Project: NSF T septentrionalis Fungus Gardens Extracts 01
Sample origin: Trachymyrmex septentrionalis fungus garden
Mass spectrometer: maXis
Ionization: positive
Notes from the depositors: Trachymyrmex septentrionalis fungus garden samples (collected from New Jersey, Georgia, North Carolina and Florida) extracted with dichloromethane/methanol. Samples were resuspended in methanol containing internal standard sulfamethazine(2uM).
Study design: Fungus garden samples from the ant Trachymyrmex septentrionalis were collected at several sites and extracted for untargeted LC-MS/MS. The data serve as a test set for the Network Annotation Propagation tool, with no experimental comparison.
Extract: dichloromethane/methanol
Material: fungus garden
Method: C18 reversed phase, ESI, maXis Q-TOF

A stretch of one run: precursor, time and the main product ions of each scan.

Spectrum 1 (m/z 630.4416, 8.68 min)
[176.1401, 9]
[233.1747, 25]
[291.2127, 11]
[309.2290, 10]
[313.1971, 19]
[314.2061, 12]
[331.2075, 39]
[335.2141, 11]
[367.2695, 15]
[371.2487, 15]
[387.2284, 14]
[389.2481, 59]
[390.2479, 25]
[425.3107, 9]
[445.2808, 17]
[447.2907, 100]
[448.2923, 26]
[483.3460, 13]
[503.3221, 15]
[505.3302, 81]
[506.3366, 25]
[545.3484, 16]
[561.3568, 18]
[562.3455, 10]
[563.3746, 70]
[564.3804, 13]
[619.3937, 21]
[621.4183, 35]

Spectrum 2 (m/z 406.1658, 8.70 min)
[167.9946, 53]
[182.1075, 15]
[183.1281, 16]
[184.1166, 7]
[195.0792, 9]
[196.1205, 16]
[221.1688, 14]
[224.1534, 9]
[226.1668, 13]
[239.1154, 22]
[239.1799, 100]
[240.1870, 6]
[251.1707, 17]
[254.1668, 16]
[255.1349, 16]
[257.1314, 8]
[304.2478, 7]
[326.1217, 7]
[326.2873, 9]
[329.2643, 12]
[347.1377, 10]
[372.1721, 12]
[375.3456, 14]
[390.2675, 10]
[391.2928, 14]
[404.2530, 11]

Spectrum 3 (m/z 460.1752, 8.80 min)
[174.1395, 3]
[208.0809, 3]
[209.0968, 7]
[209.1326, 21]
[210.1341, 8]
[215.1448, 5]
[222.1019, 10]
[223.1049, 4]
[237.1280, 100]
[238.1301, 12]
[239.1442, 2]
[255.1357, 2]
[278.1671, 2]
[283.1636, 2]
[289.1949, 3]
[293.1865, 18]
[294.1924, 5]
[315.2249, 2]
[317.2448, 3]
[331.8082, 2]
[356.1136, 37]
[357.1146, 12]
[358.1061, 3]
[377.3176, 2]
[404.1113, 5]
[425.3147, 2]
[443.4280, 2]
[457.3201, 2]

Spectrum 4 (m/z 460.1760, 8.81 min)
[204.9978, 5]
[209.1316, 25]
[210.0968, 4]
[210.1419, 7]
[235.1069, 4]
[236.1146, 7]
[237.1255, 100]
[238.1304, 20]
[245.1484, 4]
[275.2431, 5]
[278.1704, 7]
[279.1810, 6]
[293.1854, 7]
[299.0648, 4]
[300.0505, 8]
[301.0430, 4]
[302.0532, 4]
[317.2407, 5]
[355.2265, 4]
[356.1116, 42]
[357.1137, 13]
[358.1074, 8]
[402.1000, 6]
[426.3095, 5]
[439.3084, 4]
[444.4227, 5]
[445.3291, 4]
[460.1773, 13]

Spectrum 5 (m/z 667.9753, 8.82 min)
[199.9642, 36]
[223.1168, 34]
[241.1900, 36]
[255.1060, 48]
[289.1975, 34]
[300.0555, 42]
[303.3066, 34]
[313.2090, 33]
[314.2050, 57]
[324.3260, 39]
[331.2133, 95]
[346.3058, 54]
[349.2531, 37]
[362.3441, 46]
[367.2307, 39]
[369.1903, 33]
[389.2555, 80]
[390.2565, 35]
[407.2960, 40]
[447.2870, 72]
[448.2931, 35]
[503.3127, 36]
[505.3343, 100]
[563.3696, 43]
[616.4543, 38]
[621.4130, 56]
[621.9084, 53]
[665.3854, 81]

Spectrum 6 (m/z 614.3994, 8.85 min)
[185.1327, 11]
[191.1438, 58]
[192.1470, 27]
[239.1396, 55]
[240.1464, 11]
[265.1650, 25]
[275.2063, 14]
[290.1315, 14]
[295.2065, 33]
[296.2049, 20]
[336.2222, 12]
[337.2345, 17]
[338.2384, 14]
[340.2065, 12]
[343.2030, 100]
[344.2120, 29]
[385.2154, 11]
[399.2617, 16]
[409.3304, 15]
[447.2729, 42]
[448.1320, 13]
[449.2757, 17]
[450.1413, 13]
[463.2632, 13]
[491.3044, 13]
[517.3020, 12]
[520.3293, 11]
[612.4258, 15]

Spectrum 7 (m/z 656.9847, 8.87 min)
[197.1171, 14]
[206.1481, 11]
[233.1772, 31]
[291.2141, 17]
[313.2038, 18]
[314.1999, 16]
[331.2079, 25]
[371.2474, 24]
[389.2498, 48]
[390.2477, 11]
[425.3020, 20]
[426.3148, 12]
[447.2910, 100]
[483.3492, 13]
[487.3191, 27]
[503.3233, 17]
[504.3379, 17]
[505.3351, 80]
[506.3344, 15]
[561.3654, 12]
[563.3722, 58]
[564.3754, 19]
[619.3926, 11]
[621.4305, 24]
[622.4150, 13]
[637.2981, 11]
[638.3073, 14]
[639.0007, 11]

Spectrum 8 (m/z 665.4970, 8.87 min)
[215.1629, 15]
[239.1404, 27]
[273.1779, 27]
[291.2198, 16]
[313.1986, 21]
[331.2101, 15]
[343.2050, 14]
[367.2704, 26]
[389.2478, 77]
[392.2781, 14]
[394.3107, 12]
[425.3053, 19]
[427.3521, 12]
[445.2763, 17]
[447.2912, 100]
[448.2935, 29]
[449.2864, 14]
[483.3563, 17]
[503.3175, 17]
[505.3340, 79]
[563.3737, 54]
[596.2986, 14]
[621.4040, 52]
[661.4539, 14]
[662.4011, 17]
[663.3984, 21]
[663.4568, 19]
[665.4907, 16]

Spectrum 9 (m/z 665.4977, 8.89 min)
[223.1461, 11]
[233.1749, 46]
[251.1860, 13]
[252.1951, 20]
[291.2166, 35]
[295.1646, 13]
[313.1978, 32]
[371.2324, 24]
[389.2481, 64]
[390.2509, 14]
[390.3142, 13]
[425.3088, 12]
[445.2733, 26]
[447.2947, 100]
[449.3058, 12]
[503.3225, 17]
[505.3370, 96]
[533.2619, 12]
[558.4428, 15]
[561.3617, 12]
[563.3760, 60]
[564.3650, 15]
[619.4073, 19]
[620.3976, 13]
[621.4144, 49]
[662.4681, 16]
[662.9558, 12]
[663.3364, 12]

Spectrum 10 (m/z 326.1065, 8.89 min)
[165.9798, 5]
[199.9670, 100]
[200.9670, 15]
[201.9640, 13]
[202.0380, 5]
[241.1922, 10]
[242.1520, 5]
[242.2471, 43]
[243.2510, 7]
[256.2622, 3]
[324.1853, 3]
[324.3270, 6]

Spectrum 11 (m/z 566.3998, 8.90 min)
[184.0807, 6]
[185.0779, 8]
[187.1216, 9]
[191.1430, 100]
[192.1519, 22]
[199.0805, 7]
[205.1599, 6]
[218.1539, 8]
[232.0815, 7]
[239.1410, 31]
[275.1998, 8]
[287.1057, 7]
[295.1452, 6]
[297.1810, 6]
[310.1879, 7]
[319.0467, 7]
[339.2495, 6]
[351.2621, 10]
[379.2243, 7]
[399.2683, 43]
[400.2119, 8]
[400.2700, 19]
[401.2413, 7]
[413.1638, 7]
[415.2533, 13]
[416.2873, 9]
[455.2160, 7]
[564.3612, 8]

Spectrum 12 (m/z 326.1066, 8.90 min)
[165.9787, 5]
[166.9856, 4]
[167.9986, 4]
[169.9894, 7]
[199.9669, 100]
[200.9682, 15]
[201.9606, 9]
[202.1301, 2]
[202.9638, 6]
[222.1050, 5]
[242.2450, 26]
[242.2996, 2]
[243.2488, 9]
[244.2535, 4]
[256.2646, 3]
[324.3244, 5]

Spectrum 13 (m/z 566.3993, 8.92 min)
[180.1014, 15]
[190.1273, 17]
[191.1433, 100]
[192.1427, 27]
[205.1644, 18]
[227.1474, 13]
[229.2054, 15]
[239.1403, 34]
[251.0473, 18]
[271.1326, 17]
[288.1351, 23]
[288.3497, 13]
[295.2047, 73]
[296.2057, 23]
[299.3045, 14]
[323.2539, 17]
[328.1360, 15]
[349.1737, 14]
[351.2753, 23]
[352.2613, 13]
[361.2038, 13]
[393.3244, 15]
[399.2670, 49]
[402.2556, 19]
[415.2603, 13]
[465.3366, 21]
[523.3577, 13]
[564.5984, 15]

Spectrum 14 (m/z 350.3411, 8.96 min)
[177.1656, 9]
[178.1725, 7]
[180.1785, 7]
[184.1682, 9]
[194.1889, 13]
[209.2261, 8]
[212.1977, 19]
[224.2070, 15]
[226.2572, 9]
[227.2537, 6]
[228.0526, 9]
[233.2222, 19]
[234.0943, 11]
[234.2248, 10]
[256.2130, 9]
[259.0873, 7]
[268.2626, 37]
[269.2816, 12]
[270.2589, 10]
[294.2774, 13]
[301.2002, 4]
[301.9550, 7]
[333.1524, 10]
[348.3330, 9]
[350.3392, 100]

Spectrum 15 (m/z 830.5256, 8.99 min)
[221.0390, 15]
[229.1443, 31]
[249.1917, 16]
[249.2510, 15]
[285.0944, 18]
[309.1382, 15]
[311.3049, 18]
[335.2786, 19]
[339.1792, 19]
[375.2004, 19]
[385.2498, 15]
[413.2250, 20]
[439.2812, 24]
[501.7390, 19]
[575.5021, 21]
[614.2386, 22]
[641.3505, 100]
[642.3566, 61]
[642.4053, 17]
[660.3491, 20]
[704.4202, 16]
[774.5227, 19]
[813.5064, 81]
[814.5003, 45]
[815.4975, 23]
[815.5340, 18]
[827.5485, 19]
[828.5883, 22]

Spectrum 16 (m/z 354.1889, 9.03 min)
[180.1185, 5]
[199.0452, 3]
[199.9623, 6]
[200.0455, 4]
[204.1464, 3]
[228.0492, 58]
[230.0352, 7]
[230.8296, 3]
[268.0773, 21]
[269.0839, 10]
[269.1262, 3]
[270.0822, 3]
[282.0886, 2]
[283.0919, 6]
[297.1092, 4]
[311.3080, 2]
[315.0865, 2]
[350.3500, 6]
[354.1879, 100]

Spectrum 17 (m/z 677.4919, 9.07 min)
[251.1918, 28]
[264.2399, 19]
[265.1415, 22]
[347.1773, 20]
[355.2330, 26]
[367.2771, 36]
[368.2723, 34]
[373.1052, 29]
[406.1732, 23]
[409.3290, 19]
[425.3139, 39]
[465.3051, 23]
[468.3444, 23]
[509.3631, 19]
[523.2342, 22]
[531.1774, 22]
[547.2776, 26]
[548.4019, 20]
[563.3228, 20]
[576.5091, 71]
[577.5273, 26]
[615.3924, 20]
[634.4024, 22]
[637.4608, 25]
[644.3823, 21]
[658.3516, 20]
[674.4675, 79]
[675.4316, 100]

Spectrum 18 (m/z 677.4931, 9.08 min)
[234.1742, 32]
[269.1929, 34]
[291.2276, 57]
[295.2187, 27]
[309.2249, 50]
[327.0951, 31]
[338.3403, 43]
[339.3429, 34]
[346.1755, 37]
[350.1906, 30]
[365.2390, 32]
[367.2681, 69]
[367.2977, 33]
[379.2051, 27]
[424.3063, 26]
[425.3077, 67]
[457.2841, 35]
[483.3165, 28]
[495.3155, 26]
[547.2909, 28]
[548.4006, 52]
[576.5083, 40]
[577.5045, 38]
[616.3352, 29]
[617.3889, 41]
[643.3853, 29]
[674.4656, 67]
[675.4642, 100]

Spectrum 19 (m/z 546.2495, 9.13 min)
[175.1136, 10]
[189.1241, 3]
[216.1520, 3]
[231.1745, 100]
[232.1777, 15]
[239.1108, 3]
[240.1245, 3]
[244.1274, 2]
[251.2492, 2]
[293.1713, 12]
[295.1841, 3]
[299.2097, 2]
[300.0619, 2]
[309.1489, 3]
[323.2032, 5]
[338.9488, 3]
[340.0781, 4]
[366.2374, 2]
[379.2658, 7]
[391.2769, 3]
[396.1437, 8]
[397.1425, 2]
[420.2451, 2]
[434.2518, 3]
[490.1875, 14]
[492.1954, 3]
[533.3467, 3]
[546.2503, 30]

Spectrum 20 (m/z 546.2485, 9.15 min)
[175.1086, 8]
[189.1016, 3]
[191.1439, 8]
[201.1299, 4]
[222.1123, 8]
[223.1138, 4]
[231.1764, 100]
[232.1758, 11]
[234.1602, 4]
[239.1435, 6]
[252.1916, 3]
[255.0586, 4]
[267.1457, 4]
[291.1698, 3]
[293.1691, 24]
[294.1866, 6]
[323.1469, 6]
[340.0594, 3]
[351.2668, 4]
[360.3188, 3]
[377.2451, 4]
[435.1187, 5]
[490.1853, 13]
[491.1924, 3]
[533.3491, 6]
[543.4257, 3]
[544.4216, 4]
[546.2529, 27]

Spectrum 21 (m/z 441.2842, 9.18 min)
[165.0370, 10]
[166.0412, 7]
[179.0508, 38]
[180.0560, 9]
[181.0435, 7]
[199.1525, 8]
[201.1183, 6]
[217.1570, 8]
[231.1826, 7]
[241.1991, 6]
[243.1677, 14]
[247.1565, 5]
[254.0663, 7]
[271.8623, 7]
[277.1609, 100]
[278.1620, 18]
[278.1857, 7]
[279.2173, 5]
[287.2345, 5]
[295.1714, 63]
[295.2172, 8]
[296.0756, 6]
[296.1164, 8]
[296.1741, 20]
[297.1702, 9]
[302.0996, 5]
[427.2528, 6]
[427.2937, 5]

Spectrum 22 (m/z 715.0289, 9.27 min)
[192.1469, 6]
[233.1766, 8]
[245.2291, 9]
[251.1907, 8]
[262.1946, 6]
[278.1636, 6]
[313.1948, 7]
[337.3073, 5]
[387.2350, 6]
[389.2487, 19]
[425.3047, 8]
[445.2696, 6]
[447.2885, 12]
[465.3368, 7]
[503.3236, 5]
[505.3313, 12]
[545.3704, 7]
[547.2965, 8]
[558.4138, 5]
[563.3756, 14]
[570.3768, 9]
[575.4998, 100]
[576.4991, 33]
[577.5174, 9]
[599.4960, 6]
[621.4163, 22]
[622.4350, 10]
[679.4713, 10]

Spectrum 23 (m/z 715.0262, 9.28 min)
[175.1310, 6]
[190.1239, 6]
[215.1669, 5]
[234.1772, 8]
[255.1549, 7]
[291.2167, 12]
[313.2066, 7]
[349.2654, 7]
[364.3516, 9]
[387.2471, 6]
[389.2468, 19]
[390.2509, 7]
[413.2656, 9]
[425.3061, 6]
[445.2748, 10]
[447.2899, 38]
[475.3508, 7]
[505.3381, 25]
[506.3322, 7]
[507.3359, 6]
[563.3801, 24]
[564.3862, 6]
[575.5040, 100]
[576.5057, 48]
[577.5350, 6]
[617.1545, 5]
[621.4183, 16]
[680.4656, 8]

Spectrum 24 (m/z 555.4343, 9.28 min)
[179.1106, 6]
[181.1247, 7]
[181.1352, 10]
[188.1127, 7]
[190.1217, 8]
[191.1231, 8]
[192.1364, 7]
[195.1468, 7]
[208.0279, 7]
[208.1361, 16]
[209.1147, 10]
[209.1456, 7]
[218.1155, 12]
[227.1272, 15]
[234.1117, 11]
[236.1288, 100]
[237.1254, 7]
[252.1228, 10]
[253.9446, 9]
[254.1405, 51]
[255.1453, 7]
[288.1361, 7]
[299.0652, 10]
[303.1483, 8]
[391.2815, 57]
[392.2875, 12]
[413.2643, 9]
[443.2718, 8]

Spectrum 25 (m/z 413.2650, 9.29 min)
[173.1317, 6]
[175.1148, 9]
[185.1301, 12]
[187.1118, 7]
[187.1480, 6]
[189.0150, 48]
[198.0720, 5]
[201.1663, 6]
[205.1936, 5]
[213.1642, 13]
[224.1151, 5]
[228.2247, 8]
[229.1196, 7]
[233.2201, 10]
[267.0940, 7]
[268.1830, 5]
[275.1685, 5]
[295.2335, 5]
[297.2492, 10]
[301.1392, 100]
[301.2809, 9]
[302.1451, 32]
[336.2404, 6]
[357.2253, 5]
[357.3090, 5]
[395.3634, 20]
[396.3633, 10]
[413.2622, 62]

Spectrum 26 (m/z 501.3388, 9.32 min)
[175.1116, 28]
[177.0946, 7]
[191.1426, 75]
[192.1427, 8]
[193.1021, 11]
[221.1001, 18]
[227.0996, 4]
[251.0477, 54]
[252.0494, 8]
[259.0803, 13]
[281.1544, 4]
[298.2007, 4]
[311.2047, 4]
[315.1408, 13]
[339.2266, 5]
[351.2347, 30]
[353.2339, 5]
[355.1729, 4]
[356.1747, 5]
[371.2024, 57]
[372.2053, 15]
[427.2710, 5]
[445.2730, 19]
[446.2837, 8]
[447.2761, 6]
[483.3277, 14]
[484.3347, 7]
[501.3409, 100]

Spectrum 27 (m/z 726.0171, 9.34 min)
[186.1217, 29]
[233.1736, 26]
[291.2161, 12]
[331.2209, 15]
[337.1136, 22]
[338.2820, 10]
[349.2599, 15]
[361.2101, 20]
[364.1706, 14]
[364.3583, 100]
[365.3563, 10]
[374.3340, 12]
[388.3606, 10]
[389.2518, 53]
[413.2664, 56]
[414.2727, 16]
[447.2941, 26]
[448.2973, 10]
[505.3371, 19]
[506.3352, 11]
[561.3738, 17]
[563.3718, 32]
[584.4692, 18]
[589.5555, 39]
[619.4099, 15]
[621.4188, 23]
[677.4457, 24]
[679.4528, 23]

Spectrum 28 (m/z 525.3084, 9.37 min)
[190.9000, 5]
[225.0502, 5]
[249.1660, 7]
[251.0386, 6]
[251.0662, 6]
[263.0932, 6]
[279.1224, 6]
[303.8082, 9]
[316.0772, 5]
[355.1744, 11]
[357.1490, 4]
[360.1631, 4]
[360.3480, 5]
[378.1840, 4]
[411.2642, 4]
[441.8387, 7]
[443.7895, 6]
[468.2434, 6]
[468.3390, 5]
[484.2761, 5]
[492.2580, 5]
[507.4120, 5]
[522.5034, 5]
[522.5914, 4]
[523.3230, 5]
[523.5972, 7]
[523.7654, 6]
[525.3060, 100]

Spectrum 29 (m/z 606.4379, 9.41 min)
[189.1229, 4]
[191.1422, 4]
[195.1413, 3]
[217.1617, 9]
[235.1353, 4]
[258.1490, 12]
[276.1619, 18]
[277.1563, 4]
[281.1503, 4]
[289.0781, 5]
[295.2054, 100]
[304.1509, 3]
[322.1624, 6]
[336.1779, 20]
[337.1829, 4]
[356.1119, 11]
[364.1765, 3]
[382.1847, 6]
[434.2893, 8]
[435.2895, 5]
[443.2880, 5]
[477.3729, 4]
[494.3044, 8]
[513.4727, 3]
[547.2939, 4]
[554.2134, 7]
[559.4506, 5]
[606.4323, 8]

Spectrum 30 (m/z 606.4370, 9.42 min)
[187.1504, 9]
[189.1256, 6]
[201.1611, 4]
[217.1205, 8]
[217.1631, 10]
[227.1787, 6]
[234.1475, 4]
[235.1358, 8]
[236.1364, 4]
[258.1528, 11]
[276.1575, 23]
[277.1574, 7]
[279.1697, 4]
[281.1637, 5]
[289.0821, 6]
[295.2060, 100]
[300.0508, 4]
[315.2298, 8]
[322.1646, 20]
[336.1817, 10]
[356.1103, 17]
[434.2860, 9]
[435.3062, 4]
[443.2900, 7]
[547.2936, 7]
[554.2201, 6]
[559.4438, 6]
[606.4407, 8]

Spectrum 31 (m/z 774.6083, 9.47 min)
[184.0729, 100]
[205.1921, 11]
[247.2500, 12]
[259.2400, 34]
[276.2696, 54]
[277.2536, 45]
[278.2562, 12]
[282.2803, 47]
[287.2108, 8]
[294.2801, 76]
[295.2888, 35]
[300.2913, 39]
[312.2884, 17]
[375.2445, 7]
[390.3312, 18]
[398.3297, 9]
[410.3658, 12]
[423.3241, 8]
[547.5335, 9]
[558.5284, 34]
[559.5190, 13]
[564.5496, 7]
[575.5016, 27]
[576.5321, 76]
[577.5369, 10]
[578.5401, 10]
[594.5425, 39]
[595.5441, 18]

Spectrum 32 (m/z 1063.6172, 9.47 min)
[416.0360, 1]
[429.2070, 2]
[453.3283, 2]
[457.2884, 1]
[501.2918, 1]
[562.5195, 5]
[562.5591, 2]
[597.2863, 2]
[599.4949, 4]
[634.4026, 1]
[655.2004, 1]
[662.4332, 2]
[815.9352, 1]
[816.9576, 2]
[817.9846, 2]
[818.5297, 1]
[871.4941, 5]
[901.7163, 4]
[902.7120, 1]
[937.9528, 2]
[954.1756, 1]
[1041.6187, 2]
[1042.6188, 4]
[1043.5844, 1]
[1043.6433, 3]
[1060.6929, 2]
[1061.6042, 2]
[1063.6167, 100]

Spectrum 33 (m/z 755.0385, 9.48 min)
[184.0734, 58]
[228.1954, 21]
[231.1622, 21]
[233.1763, 75]
[273.1881, 28]
[291.2163, 58]
[313.1923, 48]
[331.2068, 34]
[367.2683, 20]
[389.2473, 100]
[425.3092, 34]
[447.2888, 69]
[448.2912, 49]
[505.3321, 94]
[506.3365, 37]
[541.3973, 19]
[559.4232, 19]
[561.3572, 28]
[563.3737, 89]
[617.5963, 25]
[621.4221, 97]
[622.4181, 26]
[679.4581, 56]
[680.4670, 46]
[737.5071, 30]
[738.5172, 29]
[752.4592, 20]
[752.5647, 41]

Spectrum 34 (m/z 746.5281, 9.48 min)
[184.0771, 10]
[186.1277, 7]
[233.1760, 15]
[283.1247, 7]
[291.2192, 14]
[292.2342, 6]
[331.2059, 6]
[367.2645, 7]
[368.2713, 8]
[387.2451, 16]
[389.2521, 19]
[425.3056, 10]
[429.2809, 8]
[447.2900, 20]
[465.3433, 7]
[505.3330, 16]
[563.3727, 21]
[603.5294, 25]
[604.5385, 10]
[605.5479, 100]
[606.5540, 28]
[616.4616, 7]
[621.4229, 6]
[679.4536, 12]
[735.4918, 9]
[737.4958, 15]
[743.5051, 10]
[744.4476, 7]

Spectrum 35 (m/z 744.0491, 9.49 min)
[184.0694, 8]
[195.0000, 8]
[216.0887, 7]
[233.1756, 23]
[255.1817, 10]
[309.2245, 14]
[313.1980, 8]
[349.2594, 8]
[388.2386, 8]
[389.2519, 23]
[447.2916, 21]
[448.2912, 18]
[464.3179, 7]
[505.3335, 32]
[563.3695, 15]
[564.3780, 9]
[564.5140, 10]
[599.4962, 7]
[601.5095, 20]
[603.5340, 37]
[605.5491, 100]
[606.5496, 37]
[621.4117, 19]
[679.4571, 10]
[685.4576, 10]
[737.4999, 10]
[742.4058, 8]
[742.4952, 13]

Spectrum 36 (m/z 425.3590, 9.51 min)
[175.1502, 3]
[177.0188, 4]
[189.1282, 3]
[191.1448, 19]
[217.9365, 3]
[234.0939, 3]
[239.1561, 2]
[258.1201, 2]
[260.0252, 7]
[261.1582, 4]
[275.2809, 3]
[299.1594, 3]
[303.2652, 3]
[309.1926, 5]
[314.1880, 6]
[315.1841, 3]
[316.0815, 25]
[335.0200, 2]
[343.1820, 3]
[355.2360, 2]
[365.0945, 3]
[370.1179, 3]
[371.2568, 2]
[372.1468, 21]
[405.2745, 2]
[410.2952, 4]
[423.3719, 2]
[425.3576, 100]

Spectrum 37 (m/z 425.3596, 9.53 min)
[167.9891, 9]
[191.1429, 20]
[202.9471, 5]
[208.0223, 6]
[211.0649, 8]
[240.1730, 4]
[251.1845, 5]
[253.1964, 5]
[260.0178, 10]
[261.1050, 3]
[261.2201, 5]
[299.1565, 6]
[300.2848, 6]
[314.2096, 5]
[316.0790, 25]
[372.1524, 4]
[373.1361, 6]
[379.3277, 4]
[383.2206, 2]
[407.3297, 4]
[409.3082, 4]
[423.2359, 3]
[423.3027, 2]
[425.3579, 100]

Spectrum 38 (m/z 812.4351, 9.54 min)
[184.0718, 40]
[219.1404, 32]
[223.1300, 16]
[321.2047, 38]
[405.1462, 100]
[406.1483, 27]
[407.1468, 58]
[437.1706, 67]
[438.1682, 32]
[517.2341, 20]
[518.2344, 24]
[527.3307, 16]
[530.2429, 15]
[545.3528, 20]
[549.2542, 34]
[551.2451, 19]
[625.5287, 20]
[626.5226, 19]
[649.3919, 35]
[707.9147, 21]
[713.3433, 36]
[715.3427, 28]
[716.3484, 21]
[731.3593, 34]
[745.3699, 25]
[763.3822, 21]
[765.3810, 21]
[809.4933, 19]

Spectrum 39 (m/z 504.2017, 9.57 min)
[175.1147, 3]
[176.1099, 4]
[184.0758, 4]
[191.1504, 11]
[198.9893, 3]
[208.0995, 3]
[239.1188, 3]
[241.1148, 4]
[251.0479, 100]
[251.1089, 5]
[252.0511, 12]
[269.0558, 4]
[274.0283, 4]
[281.1540, 6]
[314.0562, 4]
[330.0972, 4]
[333.1328, 6]
[345.2116, 3]
[355.1690, 5]
[370.2406, 4]
[375.1950, 4]
[377.1908, 3]
[390.2176, 9]
[397.8089, 4]
[402.3141, 4]
[405.1080, 3]
[424.2735, 3]
[445.3272, 7]

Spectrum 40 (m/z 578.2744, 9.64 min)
[186.1360, 4]
[189.1287, 11]
[197.1344, 4]
[207.1375, 73]
[208.1448, 13]
[209.1425, 5]
[215.1817, 4]
[229.2022, 4]
[238.1811, 6]
[250.0481, 4]
[251.0493, 6]
[257.0361, 4]
[299.1633, 19]
[300.0511, 8]
[300.1616, 4]
[303.2316, 6]
[316.0823, 14]
[317.0891, 7]
[317.2022, 4]
[355.2323, 8]
[356.1125, 43]
[357.1161, 13]
[466.1510, 12]
[467.1663, 4]
[522.2115, 100]
[523.2155, 21]
[524.2092, 11]
[576.5084, 7]

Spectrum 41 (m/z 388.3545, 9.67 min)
[203.1784, 16]
[283.1542, 10]
[294.0701, 11]
[299.0538, 7]
[300.1483, 9]
[304.1721, 79]
[305.1785, 27]
[306.1687, 15]
[308.2939, 5]
[321.2200, 8]
[330.3158, 11]
[346.1866, 13]
[370.3421, 10]
[386.2495, 100]
[388.3493, 58]

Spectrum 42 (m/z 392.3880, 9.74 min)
[181.1567, 3]
[191.1762, 7]
[195.2066, 3]
[196.1633, 3]
[213.1943, 4]
[228.0328, 3]
[231.1538, 3]
[234.2313, 3]
[240.2246, 3]
[251.1752, 3]
[266.3012, 3]
[268.2918, 3]
[275.1997, 4]
[275.2689, 8]
[275.2934, 3]
[276.2803, 3]
[286.0959, 3]
[293.2883, 4]
[294.2803, 4]
[294.3227, 4]
[296.2228, 3]
[310.1217, 3]
[310.2176, 3]
[310.3123, 23]
[311.3128, 8]
[314.2425, 4]
[390.2472, 3]
[392.3855, 100]

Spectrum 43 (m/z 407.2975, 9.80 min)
[173.0966, 5]
[179.0545, 6]
[181.0710, 8]
[186.0936, 4]
[187.1146, 16]
[188.1161, 6]
[190.1319, 3]
[194.1012, 3]
[203.1433, 3]
[203.1844, 3]
[204.1470, 4]
[207.0864, 7]
[221.0982, 100]
[222.1023, 14]
[229.1623, 4]
[244.1745, 6]
[254.1595, 3]
[261.1232, 4]
[277.1589, 17]
[287.2149, 4]
[292.1826, 4]
[303.2535, 3]
[333.2273, 5]
[334.2203, 8]
[354.2848, 4]
[387.2904, 4]
[389.2868, 7]
[407.2993, 16]

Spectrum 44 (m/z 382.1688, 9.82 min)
[166.9913, 11]
[168.9799, 5]
[199.1518, 2]
[199.9668, 100]
[199.9950, 11]
[200.9736, 5]
[201.9601, 17]
[215.1757, 4]
[227.1812, 3]
[246.0662, 2]
[254.1884, 2]
[257.1239, 3]
[284.2974, 8]
[285.2936, 2]
[295.2407, 3]
[298.3133, 4]
[326.1986, 2]
[357.3104, 3]
[365.2998, 2]
[366.2513, 3]
[380.3265, 1]
[380.3795, 2]

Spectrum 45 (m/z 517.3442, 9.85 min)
[181.0531, 8]
[189.1721, 5]
[231.9661, 6]
[243.1998, 6]
[251.0470, 56]
[252.0512, 7]
[266.0178, 5]
[278.1499, 6]
[281.0490, 5]
[295.1040, 6]
[299.0637, 13]
[307.1105, 100]
[308.1195, 18]
[325.1188, 4]
[347.1323, 7]
[363.1728, 99]
[363.2212, 5]
[363.2762, 6]
[364.1739, 17]
[365.1809, 5]
[377.1995, 9]
[391.1951, 9]
[400.8015, 6]
[407.2415, 23]
[419.2357, 6]
[468.4008, 5]
[497.3347, 5]
[515.3774, 5]

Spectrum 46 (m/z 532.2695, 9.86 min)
[197.1014, 15]
[201.0905, 15]
[223.1139, 18]
[225.1216, 17]
[229.1795, 13]
[232.0753, 16]
[239.1481, 80]
[240.1473, 13]
[251.0487, 44]
[253.1540, 24]
[260.0145, 37]
[269.0591, 14]
[286.0364, 16]
[295.2042, 14]
[307.1096, 51]
[316.0815, 20]
[317.1000, 14]
[337.2319, 14]
[363.1739, 100]
[377.1779, 25]
[381.1846, 18]
[396.1468, 13]
[423.1151, 17]
[476.2093, 74]
[477.1711, 13]
[477.2145, 25]
[478.2024, 14]
[532.2636, 75]

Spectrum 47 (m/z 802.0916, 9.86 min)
[175.1267, 8]
[184.0754, 12]
[186.1249, 12]
[208.0004, 10]
[233.1674, 11]
[234.1738, 9]
[251.1890, 8]
[273.1992, 11]
[287.1982, 7]
[349.2611, 9]
[352.1563, 6]
[366.2905, 7]
[389.2426, 9]
[407.3041, 11]
[447.2834, 9]
[457.2744, 12]
[482.3683, 7]
[483.3642, 9]
[505.3242, 7]
[563.3723, 13]
[585.4905, 24]
[586.4819, 14]
[599.5078, 100]
[600.5056, 29]
[621.4325, 7]
[642.2617, 7]
[798.9508, 7]
[800.5687, 12]

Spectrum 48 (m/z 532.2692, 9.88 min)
[189.1266, 11]
[191.1419, 15]
[197.0967, 25]
[231.1088, 15]
[237.1301, 10]
[238.1126, 15]
[239.1445, 52]
[251.0465, 36]
[254.1633, 10]
[257.1124, 11]
[307.1055, 16]
[309.2200, 13]
[316.0829, 24]
[342.0968, 14]
[363.1637, 24]
[367.1342, 10]
[381.1844, 10]
[417.3295, 10]
[420.2379, 10]
[434.0908, 11]
[474.8570, 12]
[476.2150, 45]
[478.2116, 24]
[498.3190, 14]
[517.3435, 14]
[519.3387, 10]
[529.5820, 11]
[532.2676, 100]

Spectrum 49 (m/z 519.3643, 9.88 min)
[189.0318, 8]
[189.1683, 9]
[193.1368, 12]
[205.0094, 11]
[223.0737, 8]
[225.0375, 8]
[235.0586, 10]
[241.0455, 18]
[251.0485, 100]
[281.0481, 11]
[285.0317, 8]
[299.0615, 9]
[300.0636, 8]
[301.0627, 8]
[307.1056, 17]
[307.1310, 23]
[363.1775, 49]
[377.1810, 14]
[378.1882, 15]
[397.3783, 10]
[407.2543, 8]
[445.3824, 14]
[457.2872, 12]
[484.3708, 8]
[503.3286, 8]
[516.4448, 10]
[517.3752, 14]
[519.3658, 51]

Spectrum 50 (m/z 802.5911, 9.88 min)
[184.0752, 24]
[208.0009, 28]
[243.2347, 15]
[291.2076, 20]
[331.2061, 17]
[331.2521, 15]
[349.2603, 25]
[367.2657, 16]
[389.2521, 17]
[447.2952, 50]
[505.3401, 24]
[563.3795, 35]
[564.3949, 21]
[585.4794, 19]
[586.4830, 23]
[587.5099, 15]
[599.5060, 100]
[600.5132, 72]
[601.5026, 25]
[611.2206, 15]
[621.4156, 21]
[639.2667, 15]
[691.0336, 15]
[741.5392, 20]
[743.4777, 15]
[788.5757, 22]
[800.5269, 16]
[800.6169, 16]

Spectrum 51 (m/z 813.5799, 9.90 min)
[215.1547, 26]
[233.1770, 100]
[261.1214, 19]
[291.2170, 44]
[371.2324, 21]
[389.2548, 25]
[425.3070, 18]
[447.2926, 51]
[505.3329, 55]
[507.3319, 19]
[563.3742, 45]
[597.4810, 31]
[597.5320, 19]
[599.5007, 85]
[600.5141, 28]
[601.5102, 21]
[619.4086, 26]
[621.4141, 24]
[622.4299, 28]
[627.5214, 20]
[679.4606, 49]
[680.4711, 35]
[737.5315, 21]
[738.5013, 33]
[810.5261, 20]
[810.5916, 35]
[811.6032, 37]
[813.5811, 35]
